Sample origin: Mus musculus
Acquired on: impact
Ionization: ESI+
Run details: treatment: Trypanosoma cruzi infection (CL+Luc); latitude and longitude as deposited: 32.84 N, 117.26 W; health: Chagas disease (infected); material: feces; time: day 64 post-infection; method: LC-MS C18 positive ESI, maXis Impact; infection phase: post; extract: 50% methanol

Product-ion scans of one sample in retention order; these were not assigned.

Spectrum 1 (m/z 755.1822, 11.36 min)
409.266 | 4; 424.272 | 5; 438.289 | 6; 447.294 | 4; 453.295 | 6; 467.309 | 5; 482.315 | 6; 511.335 | 4; 540.356 | 4; 706.150 | 7; 706.482 | 9; 706.820 | 7; 737.496 | 4; 755.182 | 100

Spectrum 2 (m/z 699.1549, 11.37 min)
117.095 | 77; 175.136 | 62; 380.247 | 49; 389.251 | 78; 409.266 | 74; 438.287 | 83; 447.292 | 100; 467.310 | 73; 496.329 | 69; 505.333 | 91; 525.350 | 51; 563.373 | 81; 621.415 | 81; 679.457 | 79

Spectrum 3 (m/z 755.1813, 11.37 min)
117.095 | 5; 175.136 | 4; 424.272 | 5; 438.287 | 5; 447.293 | 4; 453.294 | 6; 482.317 | 5; 511.335 | 5; 621.416 | 4; 706.147 | 6; 706.483 | 7; 706.817 | 5; 737.499 | 5; 755.181 | 100

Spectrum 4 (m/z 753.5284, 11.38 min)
117.095 | 64; 175.136 | 55; 186.126 | 48; 424.274 | 54; 438.285 | 58; 447.292 | 58; 467.312 | 51; 511.335 | 59; 679.456 | 51; 706.150 | 85; 706.482 | 100; 706.818 | 63; 737.500 | 56; 750.504 | 48

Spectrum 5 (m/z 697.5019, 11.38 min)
117.095 | 69; 175.136 | 55; 380.249 | 57; 389.250 | 83; 409.267 | 84; 438.288 | 78; 447.293 | 100; 467.309 | 64; 496.331 | 58; 505.334 | 85; 525.351 | 55; 563.374 | 56; 621.413 | 48; 679.460 | 58

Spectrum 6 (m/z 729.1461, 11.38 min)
117.095 | 3; 706.149 | 84; 706.483 | 100; 706.817 | 62; 707.152 | 33; 707.484 | 12; 707.821 | 5; 710.962 | 3; 725.493 | 9; 725.831 | 13; 726.162 | 12; 726.495 | 7; 726.830 | 3; 727.471 | 4

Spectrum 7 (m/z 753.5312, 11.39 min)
117.096 | 91; 175.137 | 56; 395.253 | 56; 409.268 | 50; 424.275 | 55; 447.293 | 56; 453.294 | 65; 467.311 | 56; 482.317 | 65; 511.337 | 58; 706.152 | 68; 706.486 | 100; 706.824 | 61; 737.500 | 57

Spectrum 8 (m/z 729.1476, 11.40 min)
706.151 | 95; 706.487 | 100; 706.821 | 64; 707.155 | 33; 707.491 | 14; 707.830 | 5; 711.225 | 2; 711.475 | 2; 725.494 | 18; 725.833 | 24; 726.168 | 19; 726.501 | 9; 726.834 | 3; 727.474 | 4

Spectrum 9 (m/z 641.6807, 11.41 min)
117.096 | 5; 409.272 | 4; 431.280 | 4; 438.287 | 4; 438.792 | 4; 447.290 | 5; 460.814 | 4; 496.332 | 4; 525.353 | 5; 534.340 | 6; 541.347 | 5; 563.369 | 4; 621.413 | 4; 641.679 | 100

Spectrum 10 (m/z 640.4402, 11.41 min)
117.098 | 69; 349.186 | 67; 380.246 | 84; 389.235 | 66; 402.260 | 72; 431.283 | 77; 438.286 | 78; 439.287 | 91; 447.280 | 96; 467.306 | 84; 489.320 | 79; 496.329 | 100; 525.852 | 66; 637.425 | 68

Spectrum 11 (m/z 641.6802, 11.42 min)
117.097 | 5; 351.229 | 4; 389.233 | 6; 409.270 | 7; 438.295 | 4; 467.315 | 6; 489.323 | 5; 496.328 | 5; 505.327 | 5; 525.353 | 5; 547.364 | 4; 563.370 | 4; 639.390 | 5; 641.680 | 100

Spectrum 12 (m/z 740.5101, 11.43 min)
117.096 | 5; 402.264 | 5; 409.270 | 5; 438.290 | 5; 447.293 | 5; 460.303 | 5; 467.311 | 6; 489.321 | 6; 505.333 | 4; 720.829 | 10; 721.166 | 9; 721.498 | 6; 737.500 | 6; 740.511 | 100
